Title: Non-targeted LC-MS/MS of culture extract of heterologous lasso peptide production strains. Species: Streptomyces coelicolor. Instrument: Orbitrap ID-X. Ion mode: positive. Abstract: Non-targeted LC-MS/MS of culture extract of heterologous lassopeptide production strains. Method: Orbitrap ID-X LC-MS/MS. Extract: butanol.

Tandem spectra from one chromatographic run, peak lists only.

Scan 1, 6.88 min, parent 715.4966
| m/z | Intensity |
| :-: | :-: |
| 84.082 | 39 |
| 102.093 | 16 |
| 161.135 | 12 |
| 201.127 | 100 |
| 202.130 | 29 |
| 203.132 | 10 |
| 319.240 | 24 |
| 320.243 | 11 |
| 401.249 | 11 |
| 402.252 | 10 |

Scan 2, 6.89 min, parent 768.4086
| m/z | Intensity |
| :-: | :-: |
| 108.145 | 23 |
| 148.060 | 33 |
| 570.303 | 63 |
| 572.265 | 82 |
| 652.311 | 61 |
| 752.417 | 100 |

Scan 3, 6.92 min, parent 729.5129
| m/z | Intensity |
| :-: | :-: |
| 84.082 | 28 |
| 102.093 | 10 |
| 154.089 | 6 |
| 165.105 | 8 |
| 183.116 | 9 |
| 201.127 | 100 |
| 303.245 | 10 |
| 319.240 | 26 |
| 401.248 | 17 |
| 411.294 | 33 |

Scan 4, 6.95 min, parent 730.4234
| m/z | Intensity |
| :-: | :-: |
| 84.082 | 36 |
| 102.093 | 15 |
| 183.116 | 12 |
| 201.127 | 100 |
| 202.130 | 34 |
| 319.240 | 23 |
| 320.243 | 14 |
| 411.294 | 17 |
| 412.297 | 26 |
| 730.432 | 84 |

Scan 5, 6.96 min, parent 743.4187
| m/z | Intensity |
| :-: | :-: |
| 84.082 | 35 |
| 86.097 | 31 |
| 157.136 | 24 |
| 188.168 | 47 |
| 201.127 | 100 |
| 284.205 | 17 |
| 323.188 | 21 |
| 426.235 | 18 |
| 443.231 | 23 |
| 658.337 | 36 |

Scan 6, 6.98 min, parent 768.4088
| m/z | Intensity |
| :-: | :-: |
| 255.043 | 3 |
| 451.193 | 3 |
| 454.154 | 5 |
| 469.202 | 3 |
| 551.268 | 4 |
| 568.295 | 18 |
| 622.305 | 5 |
| 650.300 | 11 |
| 750.399 | 3 |
| 768.410 | 100 |

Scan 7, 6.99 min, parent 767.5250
| m/z | Intensity |
| :-: | :-: |
| 223.106 | 4 |
| 323.123 | 3 |
| 323.207 | 10 |
| 367.295 | 12 |
| 423.223 | 10 |
| 467.311 | 20 |
| 523.320 | 4 |
| 567.413 | 14 |
| 667.428 | 21 |
| 767.526 | 100 |

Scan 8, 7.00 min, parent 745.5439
| m/z | Intensity |
| :-: | :-: |
| 84.082 | 34 |
| 102.093 | 13 |
| 154.089 | 8 |
| 165.105 | 9 |
| 201.127 | 100 |
| 219.138 | 17 |
| 319.240 | 33 |
| 401.248 | 17 |
| 409.315 | 18 |
| 427.326 | 14 |

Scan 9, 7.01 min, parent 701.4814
| m/z | Intensity |
| :-: | :-: |
| 84.082 | 25 |
| 100.041 | 11 |
| 102.093 | 14 |
| 183.115 | 11 |
| 201.127 | 100 |
| 266.217 | 20 |
| 319.240 | 41 |
| 365.250 | 65 |
| 401.247 | 24 |
| 519.360 | 94 |

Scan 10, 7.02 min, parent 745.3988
| m/z | Intensity |
| :-: | :-: |
| 84.082 | 36 |
| 102.093 | 12 |
| 165.105 | 9 |
| 201.127 | 100 |
| 219.138 | 17 |
| 319.240 | 33 |
| 401.248 | 18 |
| 409.315 | 17 |
| 427.326 | 13 |
| 745.409 | 30 |

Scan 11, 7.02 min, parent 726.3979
| m/z | Intensity |
| :-: | :-: |
| 255.047 | 19 |
| 365.196 | 18 |
| 409.188 | 17 |
| 411.203 | 16 |
| 427.199 | 28 |
| 454.161 | 18 |
| 509.263 | 25 |
| 526.291 | 100 |
| 580.303 | 23 |
| 608.299 | 55 |

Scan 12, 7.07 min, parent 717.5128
| m/z | Intensity |
| :-: | :-: |
| 84.082 | 20 |
| 86.097 | 7 |
| 95.087 | 14 |
| 201.127 | 28 |
| 202.130 | 10 |
| 219.137 | 7 |
| 319.239 | 10 |
| 401.247 | 6 |
| 577.531 | 100 |
| 686.262 | 8 |

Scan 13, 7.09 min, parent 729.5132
| m/z | Intensity |
| :-: | :-: |
| 84.083 | 36 |
| 102.093 | 14 |
| 165.106 | 14 |
| 201.128 | 100 |
| 219.140 | 17 |
| 319.243 | 27 |
| 401.251 | 16 |
| 413.311 | 14 |
| 531.312 | 13 |
| 646.346 | 18 |

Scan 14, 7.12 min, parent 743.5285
| m/z | Intensity |
| :-: | :-: |
| 84.082 | 26 |
| 102.093 | 10 |
| 154.089 | 5 |
| 165.105 | 8 |
| 183.116 | 11 |
| 201.104 | 5 |
| 201.127 | 100 |
| 319.240 | 25 |
| 401.248 | 17 |
| 425.310 | 26 |

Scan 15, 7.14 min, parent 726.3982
| m/z | Intensity |
| :-: | :-: |
| 365.195 | 20 |
| 367.210 | 21 |
| 409.187 | 17 |
| 411.202 | 15 |
| 427.199 | 17 |
| 454.160 | 18 |
| 509.264 | 26 |
| 526.291 | 100 |
| 580.303 | 17 |
| 608.298 | 52 |

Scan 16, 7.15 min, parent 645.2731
| m/z | Intensity |
| :-: | :-: |
| 84.081 | 14 |
| 201.124 | 30 |
| 327.229 | 8 |
| 645.276 | 100 |

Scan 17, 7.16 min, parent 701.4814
| m/z | Intensity |
| :-: | :-: |
| 84.082 | 24 |
| 100.041 | 9 |
| 102.093 | 13 |
| 165.105 | 9 |
| 201.127 | 100 |
| 266.217 | 17 |
| 319.241 | 39 |
| 365.251 | 56 |
| 401.248 | 23 |
| 519.360 | 81 |

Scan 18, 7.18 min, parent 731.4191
| m/z | Intensity |
| :-: | :-: |
| 84.082 | 35 |
| 102.093 | 12 |
| 201.127 | 87 |
| 219.138 | 18 |
| 319.240 | 30 |
| 395.299 | 13 |
| 401.249 | 14 |
| 413.310 | 12 |
| 646.342 | 8 |
| 731.429 | 100 |

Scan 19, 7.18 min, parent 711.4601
| m/z | Intensity |
| :-: | :-: |
| 411.251 | 11 |
| 425.207 | 48 |
| 429.263 | 17 |
| 494.327 | 66 |
| 508.280 | 16 |
| 511.354 | 100 |
| 565.366 | 49 |
| 593.361 | 65 |
| 693.462 | 12 |
| 694.451 | 13 |

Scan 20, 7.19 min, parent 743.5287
| m/z | Intensity |
| :-: | :-: |
| 84.082 | 24 |
| 100.041 | 6 |
| 102.093 | 9 |
| 154.089 | 6 |
| 165.105 | 9 |
| 183.116 | 9 |
| 201.127 | 100 |
| 319.241 | 25 |
| 401.248 | 19 |
| 425.310 | 32 |

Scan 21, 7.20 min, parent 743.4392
| m/z | Intensity |
| :-: | :-: |
| 84.082 | 25 |
| 102.093 | 9 |
| 154.089 | 7 |
| 165.105 | 8 |
| 183.116 | 9 |
| 201.127 | 100 |
| 319.241 | 25 |
| 401.248 | 17 |
| 425.311 | 30 |
| 743.447 | 40 |

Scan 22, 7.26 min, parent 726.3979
| m/z | Intensity |
| :-: | :-: |
| 365.196 | 23 |
| 367.211 | 20 |
| 411.203 | 19 |
| 427.198 | 26 |
| 444.201 | 24 |
| 454.160 | 19 |
| 509.265 | 24 |
| 526.291 | 100 |
| 580.303 | 26 |
| 608.299 | 55 |

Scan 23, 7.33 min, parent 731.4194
| m/z | Intensity |
| :-: | :-: |
| 84.082 | 42 |
| 102.093 | 15 |
| 183.116 | 9 |
| 201.127 | 100 |
| 219.138 | 22 |
| 319.240 | 37 |
| 395.299 | 13 |
| 401.248 | 17 |
| 413.309 | 15 |
| 731.425 | 39 |

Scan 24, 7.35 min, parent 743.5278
| m/z | Intensity |
| :-: | :-: |
| 84.082 | 23 |
| 100.041 | 6 |
| 102.093 | 10 |
| 154.089 | 6 |
| 165.105 | 8 |
| 183.116 | 9 |
| 201.127 | 100 |
| 319.240 | 24 |
| 401.248 | 16 |
| 425.310 | 28 |

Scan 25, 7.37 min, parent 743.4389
| m/z | Intensity |
| :-: | :-: |
| 84.082 | 27 |
| 102.093 | 9 |
| 165.105 | 10 |
| 183.116 | 11 |
| 201.127 | 100 |
| 319.240 | 23 |
| 401.248 | 17 |
| 425.310 | 30 |
| 658.361 | 7 |
| 743.449 | 62 |

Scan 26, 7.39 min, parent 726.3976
| m/z | Intensity |
| :-: | :-: |
| 365.196 | 19 |
| 409.187 | 16 |
| 411.203 | 18 |
| 427.198 | 26 |
| 444.201 | 20 |
| 454.160 | 20 |
| 509.265 | 21 |
| 526.291 | 100 |
| 580.304 | 20 |
| 608.299 | 57 |

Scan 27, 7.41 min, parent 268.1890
| m/z | Intensity |
| :-: | :-: |
| 55.054 | 12 |
| 84.081 | 16 |
| 85.065 | 15 |
| 86.068 | 7 |
| 180.066 | 6 |
| 236.127 | 7 |
| 268.190 | 100 |

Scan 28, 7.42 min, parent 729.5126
| m/z | Intensity |
| :-: | :-: |
| 84.082 | 31 |
| 102.093 | 8 |
| 165.105 | 8 |
| 175.151 | 9 |
| 193.163 | 9 |
| 201.127 | 100 |
| 319.240 | 30 |
| 351.234 | 8 |
| 401.249 | 21 |
| 411.294 | 15 |

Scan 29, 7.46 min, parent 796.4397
| m/z | Intensity |
| :-: | :-: |
| 380.189 | 5 |
| 454.151 | 5 |
| 463.230 | 4 |
| 479.223 | 12 |
| 496.225 | 10 |
| 579.299 | 6 |
| 596.326 | 19 |
| 678.332 | 12 |
| 778.431 | 7 |
| 796.445 | 100 |

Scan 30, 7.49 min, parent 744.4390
| m/z | Intensity |
| :-: | :-: |
| 84.082 | 34 |
| 183.116 | 13 |
| 201.127 | 100 |
| 202.130 | 30 |
| 319.240 | 14 |
| 320.243 | 16 |
| 425.311 | 18 |
| 426.314 | 29 |
| 544.332 | 18 |
| 659.356 | 12 |

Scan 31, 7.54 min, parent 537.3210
| m/z | Intensity |
| :-: | :-: |
| 177.107 | 4 |
| 243.307 | 3 |
| 267.158 | 11 |
| 286.342 | 4 |
| 391.193 | 13 |
| 409.202 | 9 |
| 497.904 | 4 |
| 537.323 | 100 |

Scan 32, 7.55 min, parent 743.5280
| m/z | Intensity |
| :-: | :-: |
| 84.082 | 28 |
| 102.093 | 9 |
| 154.089 | 5 |
| 165.105 | 10 |
| 183.116 | 9 |
| 201.104 | 5 |
| 201.127 | 100 |
| 319.240 | 28 |
| 401.248 | 16 |
| 425.310 | 38 |

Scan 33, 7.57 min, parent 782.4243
| m/z | Intensity |
| :-: | :-: |
| 257.060 | 6 |
| 365.217 | 4 |
| 454.155 | 6 |
| 482.206 | 4 |
| 582.310 | 24 |
| 636.320 | 5 |
| 664.313 | 11 |
| 764.421 | 6 |
| 765.401 | 5 |
| 782.428 | 100 |

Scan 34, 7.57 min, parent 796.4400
| m/z | Intensity |
| :-: | :-: |
| 86.096 | 95 |
| 101.112 | 27 |
| 116.071 | 46 |
| 177.075 | 39 |
| 201.123 | 100 |
| 436.296 | 54 |
| 679.330 | 75 |

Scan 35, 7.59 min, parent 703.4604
| m/z | Intensity |
| :-: | :-: |
| 84.082 | 13 |
| 100.041 | 6 |
| 102.093 | 8 |
| 165.105 | 8 |
| 201.104 | 5 |
| 201.127 | 100 |
| 349.214 | 25 |
| 355.266 | 31 |
| 401.248 | 17 |
| 555.386 | 8 |

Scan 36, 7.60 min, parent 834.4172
| m/z | Intensity |
| :-: | :-: |
| 129.102 | 11 |
| 143.118 | 12 |
| 157.134 | 16 |
| 185.166 | 7 |
| 328.704 | 7 |
| 457.296 | 12 |
| 484.734 | 7 |
| 549.334 | 8 |
| 810.387 | 8 |
| 834.421 | 100 |

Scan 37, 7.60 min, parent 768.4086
| m/z | Intensity |
| :-: | :-: |
| 255.044 | 6 |
| 257.058 | 9 |
| 295.074 | 8 |
| 340.132 | 6 |
| 342.147 | 7 |
| 456.167 | 8 |
| 554.251 | 22 |
| 572.262 | 100 |
| 750.400 | 13 |
| 768.408 | 94 |

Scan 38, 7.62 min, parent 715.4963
| m/z | Intensity |
| :-: | :-: |
| 84.082 | 22 |
| 100.041 | 9 |
| 102.093 | 14 |
| 201.127 | 100 |
| 280.233 | 15 |
| 319.240 | 45 |
| 379.267 | 57 |
| 397.277 | 9 |
| 401.248 | 25 |
| 519.360 | 86 |

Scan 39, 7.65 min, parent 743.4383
| m/z | Intensity |
| :-: | :-: |
| 84.083 | 24 |
| 102.094 | 9 |
| 165.106 | 9 |
| 183.117 | 11 |
| 201.105 | 10 |
| 201.128 | 100 |
| 319.242 | 25 |
| 401.251 | 16 |
| 425.313 | 33 |
| 743.443 | 25 |

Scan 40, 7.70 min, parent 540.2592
| m/z | Intensity |
| :-: | :-: |
| 154.963 | 12 |
| 196.002 | 14 |
| 226.013 | 6 |
| 253.000 | 41 |
| 254.008 | 11 |
| 271.011 | 12 |
| 278.080 | 6 |
| 296.091 | 17 |
| 298.107 | 8 |
| 328.117 | 100 |

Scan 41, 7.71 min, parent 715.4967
| m/z | Intensity |
| :-: | :-: |
| 84.082 | 23 |
| 100.041 | 10 |
| 102.093 | 14 |
| 201.127 | 100 |
| 280.232 | 17 |
| 319.240 | 46 |
| 379.267 | 62 |
| 397.277 | 13 |
| 401.247 | 26 |
| 519.360 | 97 |

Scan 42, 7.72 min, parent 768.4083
| m/z | Intensity |
| :-: | :-: |
| 237.032 | 6 |
| 255.044 | 6 |
| 257.059 | 7 |
| 295.075 | 10 |
| 424.154 | 6 |
| 524.254 | 8 |
| 554.253 | 13 |
| 572.264 | 100 |
| 750.397 | 13 |
| 768.413 | 97 |

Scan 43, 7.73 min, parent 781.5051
| m/z | Intensity |
| :-: | :-: |
| 137.947 | 5 |
| 194.793 | 6 |
| 365.216 | 21 |
| 565.337 | 14 |
| 781.508 | 100 |

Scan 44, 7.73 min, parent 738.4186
| m/z | Intensity |
| :-: | :-: |
| 84.082 | 33 |
| 86.097 | 41 |
| 326.095 | 26 |
| 377.217 | 36 |
| 452.161 | 38 |
| 502.592 | 28 |
| 521.288 | 32 |
| 538.312 | 100 |
| 620.318 | 83 |
| 721.401 | 34 |

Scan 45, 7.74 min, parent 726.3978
| m/z | Intensity |
| :-: | :-: |
| 425.210 | 33 |
| 426.204 | 32 |
| 509.344 | 29 |
| 526.372 | 80 |
| 540.306 | 61 |
| 580.383 | 40 |
| 607.383 | 21 |
| 608.381 | 46 |
| 622.313 | 31 |
| 726.394 | 100 |

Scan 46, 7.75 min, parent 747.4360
| m/z | Intensity |
| :-: | :-: |
| 84.082 | 54 |
| 102.093 | 20 |
| 201.127 | 100 |
| 202.130 | 42 |
| 203.132 | 16 |
| 219.138 | 18 |
| 319.239 | 23 |
| 320.243 | 24 |
| 402.249 | 16 |
| 662.362 | 14 |

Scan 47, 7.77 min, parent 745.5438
| m/z | Intensity |
| :-: | :-: |
| 84.082 | 44 |
| 102.093 | 15 |
| 201.127 | 100 |
| 219.138 | 19 |
| 319.240 | 36 |
| 401.248 | 17 |
| 409.315 | 15 |
| 427.326 | 12 |
| 660.359 | 15 |
| 745.548 | 34 |

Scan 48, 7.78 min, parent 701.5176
| m/z | Intensity |
| :-: | :-: |
| 84.083 | 20 |
| 166.090 | 18 |
| 201.105 | 10 |
| 201.128 | 100 |
| 218.155 | 17 |
| 341.252 | 12 |
| 361.254 | 11 |
| 369.285 | 17 |
| 401.251 | 31 |
| 484.326 | 19 |

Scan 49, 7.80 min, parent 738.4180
| m/z | Intensity |
| :-: | :-: |
| 377.218 | 23 |
| 379.233 | 20 |
| 423.223 | 18 |
| 439.218 | 24 |
| 452.164 | 26 |
| 521.285 | 32 |
| 538.312 | 100 |
| 592.323 | 25 |
| 620.320 | 62 |
| 721.407 | 17 |

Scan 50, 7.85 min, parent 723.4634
| m/z | Intensity |
| :-: | :-: |
| 223.109 | 8 |
| 265.120 | 9 |
| 281.225 | 16 |
| 337.201 | 7 |
| 365.223 | 100 |
| 381.243 | 19 |
| 465.241 | 13 |
| 481.346 | 17 |
| 565.345 | 31 |
| 581.365 | 18 |

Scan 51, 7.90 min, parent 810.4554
| m/z | Intensity |
| :-: | :-: |
| 394.204 | 4 |
| 449.245 | 4 |
| 477.244 | 4 |
| 493.236 | 9 |
| 510.239 | 8 |
| 593.314 | 4 |
| 610.339 | 18 |
| 692.345 | 12 |
| 792.438 | 4 |
| 810.454 | 100 |

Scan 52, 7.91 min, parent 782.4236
| m/z | Intensity |
| :-: | :-: |
| 86.096 | 6 |
| 100.138 | 5 |
| 144.881 | 7 |
| 150.919 | 8 |
| 153.888 | 9 |
| 258.758 | 10 |
| 537.227 | 16 |
| 572.263 | 82 |
| 618.785 | 10 |
| 782.432 | 100 |

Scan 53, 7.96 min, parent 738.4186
| m/z | Intensity |
| :-: | :-: |
| 237.057 | 16 |
| 377.216 | 21 |
| 423.223 | 16 |
| 438.214 | 17 |
| 439.219 | 23 |
| 452.165 | 22 |
| 521.286 | 21 |
| 538.312 | 100 |
| 592.324 | 20 |
| 620.320 | 62 |

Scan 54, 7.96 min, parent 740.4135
| m/z | Intensity |
| :-: | :-: |
| 379.213 | 17 |
| 381.228 | 17 |
| 441.214 | 22 |
| 454.160 | 20 |
| 458.217 | 21 |
| 523.281 | 25 |
| 540.308 | 100 |
| 594.319 | 23 |
| 622.315 | 62 |
| 722.417 | 17 |

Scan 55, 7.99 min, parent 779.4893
| m/z | Intensity |
| :-: | :-: |
| 223.106 | 4 |
| 337.246 | 5 |
| 365.216 | 27 |
| 437.261 | 7 |
| 465.230 | 4 |
| 537.361 | 4 |
| 565.332 | 15 |
| 637.379 | 8 |
| 697.425 | 3 |
| 779.489 | 100 |

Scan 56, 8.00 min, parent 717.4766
| m/z | Intensity |
| :-: | :-: |
| 84.082 | 13 |
| 102.093 | 6 |
| 154.089 | 5 |
| 165.105 | 7 |
| 201.104 | 6 |
| 201.127 | 100 |
| 349.215 | 29 |
| 369.282 | 28 |
| 401.248 | 17 |
| 569.402 | 8 |

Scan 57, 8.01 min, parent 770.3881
| m/z | Intensity |
| :-: | :-: |
| 86.096 | 18 |
| 423.195 | 15 |
| 441.208 | 19 |
| 453.870 | 14 |
| 453.940 | 14 |
| 523.271 | 27 |
| 540.296 | 73 |
| 594.309 | 33 |
| 622.303 | 100 |
| 640.314 | 18 |

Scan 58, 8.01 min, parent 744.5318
| m/z | Intensity |
| :-: | :-: |
| 84.082 | 32 |
| 102.093 | 9 |
| 197.194 | 20 |
| 201.127 | 100 |
| 202.130 | 24 |
| 319.241 | 23 |
| 320.244 | 10 |
| 401.249 | 14 |
| 402.252 | 14 |
| 426.314 | 13 |

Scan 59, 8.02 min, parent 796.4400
| m/z | Intensity |
| :-: | :-: |
| 237.033 | 3 |
| 255.043 | 4 |
| 257.060 | 3 |
| 454.154 | 4 |
| 479.218 | 4 |
| 596.323 | 13 |
| 650.338 | 4 |
| 678.329 | 11 |
| 778.433 | 3 |
| 796.438 | 100 |

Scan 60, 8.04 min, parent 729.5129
| m/z | Intensity |
| :-: | :-: |
| 84.082 | 28 |
| 102.093 | 13 |
| 165.105 | 13 |
| 201.127 | 100 |
| 224.169 | 11 |
| 280.233 | 42 |
| 319.240 | 34 |
| 379.267 | 66 |
| 401.247 | 27 |
| 697.501 | 17 |

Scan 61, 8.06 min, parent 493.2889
| m/z | Intensity |
| :-: | :-: |
| 165.100 | 10 |
| 166.084 | 3 |
| 235.106 | 7 |
| 253.116 | 58 |
| 307.164 | 2 |
| 351.153 | 36 |
| 493.288 | 100 |

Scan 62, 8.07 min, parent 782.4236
| m/z | Intensity |
| :-: | :-: |
| 239.047 | 6 |
| 241.063 | 5 |
| 295.074 | 9 |
| 456.168 | 6 |
| 506.242 | 6 |
| 524.254 | 6 |
| 554.251 | 16 |
| 572.262 | 100 |
| 764.413 | 11 |
| 782.422 | 78 |

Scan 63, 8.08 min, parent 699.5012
| m/z | Intensity |
| :-: | :-: |
| 84.082 | 23 |
| 100.040 | 6 |
| 102.093 | 10 |
| 154.089 | 6 |
| 165.105 | 8 |
| 183.115 | 5 |
| 201.127 | 100 |
| 319.240 | 26 |
| 381.283 | 20 |
| 401.249 | 14 |

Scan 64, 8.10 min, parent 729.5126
| m/z | Intensity |
| :-: | :-: |
| 84.082 | 22 |
| 100.041 | 9 |
| 102.093 | 14 |
| 201.127 | 100 |
| 294.249 | 18 |
| 319.240 | 45 |
| 393.283 | 66 |
| 401.248 | 27 |
| 411.294 | 13 |
| 519.360 | 100 |

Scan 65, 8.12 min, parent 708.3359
| m/z | Intensity |
| :-: | :-: |
| 91.055 | 4 |
| 93.071 | 15 |
| 95.050 | 4 |
| 121.067 | 100 |
| 125.001 | 4 |
| 147.083 | 7 |
| 165.094 | 32 |
| 209.121 | 19 |
| 395.154 | 11 |
| 691.323 | 6 |

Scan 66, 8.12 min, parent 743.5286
| m/z | Intensity |
| :-: | :-: |
| 84.082 | 26 |
| 102.093 | 10 |
| 165.105 | 9 |
| 183.116 | 7 |
| 197.194 | 23 |
| 201.127 | 100 |
| 225.189 | 14 |
| 319.240 | 31 |
| 401.248 | 22 |
| 425.310 | 18 |

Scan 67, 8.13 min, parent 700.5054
| m/z | Intensity |
| :-: | :-: |
| 84.082 | 18 |
| 102.093 | 8 |
| 166.089 | 10 |
| 184.100 | 9 |
| 201.127 | 100 |
| 202.130 | 11 |
| 284.203 | 26 |
| 302.213 | 13 |
| 319.240 | 8 |
| 383.296 | 10 |

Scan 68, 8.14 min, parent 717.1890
| m/z | Intensity |
| :-: | :-: |
| 585.159 | 38 |
| 598.168 | 7 |
| 599.170 | 5 |
| 626.162 | 9 |
| 639.170 | 21 |
| 644.173 | 100 |
| 657.181 | 72 |
| 658.184 | 55 |
| 681.180 | 6 |
| 702.179 | 6 |

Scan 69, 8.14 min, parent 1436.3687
| m/z | Intensity |
| :-: | :-: |
| 648.166 | 26 |
| 657.172 | 28 |
| 659.169 | 34 |
| 661.170 | 29 |
| 716.185 | 32 |
| 717.191 | 88 |
| 718.186 | 58 |
| 719.188 | 100 |
| 720.186 | 50 |
| 721.187 | 93 |

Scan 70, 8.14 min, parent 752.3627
| m/z | Intensity |
| :-: | :-: |
| 93.070 | 13 |
| 121.065 | 100 |
| 165.091 | 62 |
| 209.117 | 12 |
| 453.222 | 11 |
| 535.286 | 12 |
| 552.313 | 44 |
| 606.323 | 12 |
| 634.319 | 31 |
| 735.342 | 11 |

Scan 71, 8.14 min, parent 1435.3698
| m/z | Intensity |
| :-: | :-: |
| 644.164 | 19 |
| 646.162 | 16 |
| 657.170 | 29 |
| 658.175 | 17 |
| 659.172 | 15 |
| 660.173 | 15 |
| 716.185 | 46 |
| 717.190 | 100 |
| 718.187 | 43 |
| 719.187 | 93 |

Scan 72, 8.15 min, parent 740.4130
| m/z | Intensity |
| :-: | :-: |
| 227.051 | 16 |
| 239.051 | 16 |
| 425.214 | 19 |
| 441.215 | 20 |
| 454.156 | 15 |
| 523.281 | 22 |
| 540.307 | 100 |
| 554.324 | 28 |
| 622.313 | 55 |
| 723.400 | 20 |

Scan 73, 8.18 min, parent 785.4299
| m/z | Intensity |
| :-: | :-: |
| 102.091 | 3 |
| 161.128 | 3 |
| 165.102 | 6 |
| 183.113 | 4 |
| 201.123 | 64 |
| 361.244 | 27 |
| 401.239 | 10 |
| 425.301 | 26 |
| 625.416 | 7 |
| 785.437 | 100 |

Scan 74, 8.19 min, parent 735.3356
| m/z | Intensity |
| :-: | :-: |
| 86.097 | 6 |
| 91.056 | 5 |
| 93.071 | 20 |
| 95.050 | 7 |
| 121.067 | 100 |
| 125.002 | 15 |
| 147.083 | 9 |
| 165.094 | 37 |
| 209.121 | 16 |
| 395.156 | 6 |

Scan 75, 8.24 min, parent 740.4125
| m/z | Intensity |
| :-: | :-: |
| 425.209 | 44 |
| 426.210 | 36 |
| 522.358 | 32 |
| 523.361 | 71 |
| 539.386 | 42 |
| 540.303 | 53 |
| 540.389 | 100 |
| 554.324 | 32 |
| 594.401 | 62 |
| 622.397 | 74 |

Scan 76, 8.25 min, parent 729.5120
| m/z | Intensity |
| :-: | :-: |
| 84.082 | 23 |
| 100.041 | 10 |
| 102.093 | 16 |
| 201.127 | 100 |
| 294.249 | 21 |
| 319.240 | 46 |
| 393.283 | 63 |
| 401.248 | 24 |
| 411.294 | 10 |
| 519.361 | 95 |

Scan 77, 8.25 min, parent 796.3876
| m/z | Intensity |
| :-: | :-: |
| 91.055 | 4 |
| 93.071 | 13 |
| 121.066 | 100 |
| 125.002 | 9 |
| 147.082 | 8 |
| 165.093 | 58 |
| 169.029 | 4 |
| 209.120 | 13 |
| 439.180 | 14 |
| 779.376 | 11 |

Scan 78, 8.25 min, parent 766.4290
| m/z | Intensity |
| :-: | :-: |
| 213.067 | 4 |
| 449.210 | 4 |
| 454.150 | 6 |
| 467.219 | 5 |
| 549.287 | 7 |
| 566.312 | 18 |
| 620.321 | 6 |
| 648.315 | 11 |
| 748.431 | 4 |
| 766.428 | 100 |

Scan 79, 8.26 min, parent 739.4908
| m/z | Intensity |
| :-: | :-: |
| 425.210 | 56 |
| 439.287 | 14 |
| 457.298 | 15 |
| 508.285 | 12 |
| 522.362 | 69 |
| 539.389 | 100 |
| 593.402 | 48 |
| 621.397 | 64 |
| 721.498 | 15 |
| 722.483 | 15 |

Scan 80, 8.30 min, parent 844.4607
| m/z | Intensity |
| :-: | :-: |
| 395.237 | 8 |
| 537.288 | 5 |
| 554.314 | 17 |
| 636.322 | 10 |
| 778.433 | 50 |
| 790.434 | 11 |
| 796.443 | 37 |
| 808.443 | 100 |
| 814.487 | 12 |
| 826.455 | 35 |

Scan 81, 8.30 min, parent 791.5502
| m/z | Intensity |
| :-: | :-: |
| 102.091 | 6 |
| 165.102 | 7 |
| 183.113 | 7 |
| 201.123 | 100 |
| 355.234 | 6 |
| 373.245 | 28 |
| 383.291 | 35 |
| 401.240 | 23 |
| 583.406 | 16 |
| 773.536 | 28 |

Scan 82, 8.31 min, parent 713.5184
| m/z | Intensity |
| :-: | :-: |
| 84.082 | 33 |
| 165.105 | 10 |
| 166.089 | 25 |
| 184.100 | 35 |
| 201.127 | 100 |
| 202.131 | 16 |
| 319.240 | 22 |
| 401.248 | 40 |
| 484.322 | 18 |
| 502.333 | 49 |

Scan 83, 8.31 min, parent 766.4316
| m/z | Intensity |
| :-: | :-: |
| 255.042 | 3 |
| 355.144 | 3 |
| 405.221 | 7 |
| 449.210 | 3 |
| 454.149 | 4 |
| 549.287 | 4 |
| 566.312 | 20 |
| 620.321 | 5 |
| 648.317 | 11 |
| 766.428 | 100 |

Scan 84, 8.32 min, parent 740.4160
| m/z | Intensity |
| :-: | :-: |
| 425.208 | 38 |
| 426.210 | 34 |
| 522.364 | 28 |
| 523.362 | 69 |
| 539.386 | 35 |
| 540.389 | 100 |
| 554.325 | 31 |
| 594.401 | 52 |
| 622.396 | 69 |
| 722.498 | 20 |

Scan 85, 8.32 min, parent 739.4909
| m/z | Intensity |
| :-: | :-: |
| 425.210 | 55 |
| 457.298 | 22 |
| 522.362 | 64 |
| 525.312 | 12 |
| 539.389 | 100 |
| 593.402 | 48 |
| 621.397 | 62 |
| 622.465 | 10 |
| 721.499 | 15 |
| 722.483 | 14 |

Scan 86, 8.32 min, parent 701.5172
| m/z | Intensity |
| :-: | :-: |
| 84.082 | 25 |
| 102.093 | 13 |
| 201.127 | 100 |
| 202.130 | 33 |
| 319.240 | 20 |
| 320.243 | 13 |
| 383.298 | 11 |
| 384.302 | 15 |
| 401.248 | 10 |
| 402.251 | 10 |

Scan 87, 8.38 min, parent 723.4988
| m/z | Intensity |
| :-: | :-: |
| 106.064 | 9 |
| 123.091 | 7 |
| 223.109 | 23 |
| 323.128 | 7 |
| 323.212 | 35 |
| 323.273 | 41 |
| 423.227 | 26 |
| 423.292 | 71 |
| 523.393 | 53 |
| 623.411 | 100 |

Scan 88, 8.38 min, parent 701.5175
| m/z | Intensity |
| :-: | :-: |
| 84.082 | 22 |
| 100.041 | 5 |
| 102.093 | 10 |
| 154.089 | 6 |
| 165.105 | 8 |
| 183.116 | 7 |
| 201.127 | 100 |
| 319.241 | 28 |
| 383.299 | 23 |
| 401.248 | 19 |

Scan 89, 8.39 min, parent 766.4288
| m/z | Intensity |
| :-: | :-: |
| 257.060 | 3 |
| 405.222 | 4 |
| 454.153 | 3 |
| 467.222 | 3 |
| 549.288 | 5 |
| 566.314 | 19 |
| 620.325 | 5 |
| 648.319 | 12 |
| 748.416 | 3 |
| 766.429 | 100 |

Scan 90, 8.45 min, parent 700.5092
| m/z | Intensity |
| :-: | :-: |
| 84.083 | 30 |
| 102.093 | 14 |
| 165.106 | 11 |
| 183.117 | 16 |
| 200.120 | 25 |
| 201.128 | 100 |
| 319.242 | 27 |
| 382.293 | 31 |
| 383.301 | 17 |
| 401.251 | 11 |

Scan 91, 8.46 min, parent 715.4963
| m/z | Intensity |
| :-: | :-: |
| 84.082 | 15 |
| 102.093 | 6 |
| 161.131 | 6 |
| 165.105 | 7 |
| 183.116 | 6 |
| 201.127 | 100 |
| 355.266 | 27 |
| 361.251 | 33 |
| 401.248 | 21 |
| 555.387 | 10 |

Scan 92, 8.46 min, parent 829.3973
| m/z | Intensity |
| :-: | :-: |
| 168.102 | 100 |
| 201.124 | 33 |
| 313.994 | 10 |
| 396.146 | 16 |
| 495.178 | 76 |
| 513.188 | 29 |
| 629.280 | 15 |
| 639.381 | 32 |
| 711.289 | 44 |
| 739.481 | 82 |

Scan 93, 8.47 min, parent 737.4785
| m/z | Intensity |
| :-: | :-: |
| 223.109 | 10 |
| 265.120 | 10 |
| 295.242 | 11 |
| 365.223 | 100 |
| 395.259 | 20 |
| 465.241 | 9 |
| 495.362 | 16 |
| 549.350 | 6 |
| 565.344 | 41 |
| 595.380 | 15 |

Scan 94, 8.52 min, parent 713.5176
| m/z | Intensity |
| :-: | :-: |
| 84.082 | 19 |
| 100.041 | 6 |
| 102.093 | 11 |
| 165.105 | 7 |
| 183.116 | 6 |
| 201.104 | 6 |
| 201.127 | 100 |
| 319.241 | 28 |
| 395.299 | 27 |
| 401.248 | 15 |

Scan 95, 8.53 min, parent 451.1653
| m/z | Intensity |
| :-: | :-: |
| 83.049 | 27 |
| 117.010 | 28 |
| 165.031 | 42 |
| 175.016 | 43 |
| 176.019 | 19 |
| 331.131 | 27 |
| 332.134 | 100 |
| 378.095 | 20 |
| 388.197 | 30 |
| 396.106 | 25 |

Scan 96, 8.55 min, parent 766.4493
| m/z | Intensity |
| :-: | :-: |
| 405.240 | 4 |
| 407.257 | 3 |
| 452.157 | 4 |
| 467.239 | 3 |
| 549.305 | 4 |
| 566.331 | 17 |
| 620.342 | 5 |
| 648.336 | 11 |
| 748.434 | 4 |
| 766.445 | 100 |

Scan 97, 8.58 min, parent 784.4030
| m/z | Intensity |
| :-: | :-: |
| 393.219 | 5 |
| 437.208 | 5 |
| 483.234 | 8 |
| 537.281 | 12 |
| 554.307 | 33 |
| 608.317 | 17 |
| 636.311 | 43 |
| 654.322 | 9 |
| 766.414 | 9 |
| 784.404 | 100 |

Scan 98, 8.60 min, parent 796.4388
| m/z | Intensity |
| :-: | :-: |
| 139.130 | 7 |
| 239.048 | 10 |
| 257.059 | 10 |
| 281.070 | 10 |
| 410.887 | 9 |
| 496.230 | 11 |
| 554.250 | 18 |
| 572.265 | 100 |
| 659.448 | 12 |
| 778.434 | 19 |

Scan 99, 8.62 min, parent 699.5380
| m/z | Intensity |
| :-: | :-: |
| 84.082 | 33 |
| 168.105 | 39 |
| 185.132 | 66 |
| 201.127 | 72 |
| 267.139 | 35 |
| 282.285 | 38 |
| 303.245 | 21 |
| 319.240 | 26 |
| 381.319 | 92 |
| 385.253 | 100 |

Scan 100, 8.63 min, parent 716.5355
| m/z | Intensity |
| :-: | :-: |
| 84.082 | 27 |
| 102.093 | 13 |
| 201.127 | 100 |
| 202.131 | 33 |
| 319.241 | 19 |
| 320.244 | 11 |
| 397.315 | 9 |
| 398.319 | 14 |
| 401.248 | 9 |
| 402.252 | 9 |
